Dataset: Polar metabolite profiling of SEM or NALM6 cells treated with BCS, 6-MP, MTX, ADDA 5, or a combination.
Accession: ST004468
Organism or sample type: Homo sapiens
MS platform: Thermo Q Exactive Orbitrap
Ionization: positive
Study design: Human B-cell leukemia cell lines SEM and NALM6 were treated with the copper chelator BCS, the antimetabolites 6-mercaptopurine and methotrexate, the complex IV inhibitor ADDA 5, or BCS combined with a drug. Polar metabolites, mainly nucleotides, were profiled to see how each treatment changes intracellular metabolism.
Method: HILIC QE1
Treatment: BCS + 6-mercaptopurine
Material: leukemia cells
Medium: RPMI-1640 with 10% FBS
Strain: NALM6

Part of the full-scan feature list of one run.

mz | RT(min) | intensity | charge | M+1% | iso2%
292.982 | 11.39 | 9.0e5 | 1 | 5 | -
176.994 | 11.39 | 8.3e5 | 1 | 7 | -
314.963 | 11.39 | 5.2e5 | 1 | 6 | -
710.077 | 11.39 | 1.6e5 | - | - | -
710.220 | 11.39 | 1.4e5 | - | - | -
709.791 | 11.39 | 1.1e5 | - | - | -
613.125 | 11.39 | 1.1e5 | 1 | 32 | -
710.364 | 11.39 | 9.2e4 | - | - | -
143.081 | 11.39 | 6.3e4 | - | - | -
621.444 | 11.39 | 6.2e4 | - | - | -
330.937 | 11.39 | 5.7e4 | - | - | -
97.991 | 11.39 | 5.1e4 | - | - | -
538.894 | 11.39 | 4.7e4 | - | - | -
405.008 | 11.39 | 4.4e4 | - | - | -
524.955 | 11.39 | 4.2e4 | - | - | -
356.082 | 11.39 | 3.6e4 | - | - | -
485.219 | 11.39 | 3.6e4 | - | - | -
367.096 | 11.39 | 2.9e4 | - | - | -
828.590 | 11.42 | 8.9e4 | - | - | -
260.185 | 11.42 | 2.8e4 | - | - | -
185.165 | 11.45 | 3.2e4 | - | - | -
313.118 | 11.45 | 2.8e4 | - | - | -
363.066 | 11.47 | 5.5e5 | 1 | 14 | -
336.945 | 11.47 | 5.0e4 | - | - | -
827.921 | 11.50 | 1.0e5 | - | - | -
385.048 | 11.50 | 5.3e4 | - | - | -
400.969 | 11.53 | 4.5e4 | - | - | -
185.105 | 11.53 | 3.3e4 | - | - | -
322.992 | 11.55 | 9.7e5 | 1 | 9 | -
362.082 | 11.55 | 4.2e5 | 1 | 15 | -
362.985 | 11.55 | 2.8e5 | - | - | -
384.967 | 11.55 | 1.1e5 | - | - | -
606.084 | 11.55 | 9.2e4 | - | - | -
319.065 | 11.55 | 9.1e4 | - | - | -
263.123 | 11.55 | 8.1e4 | - | - | -
417.969 | 11.55 | 7.7e4 | - | - | -
344.060 | 11.55 | 5.5e4 | - | - | -
384.064 | 11.55 | 4.9e4 | - | - | -
536.135 | 11.55 | 3.6e4 | - | - | -
396.077 | 11.55 | 3.5e4 | - | - | -
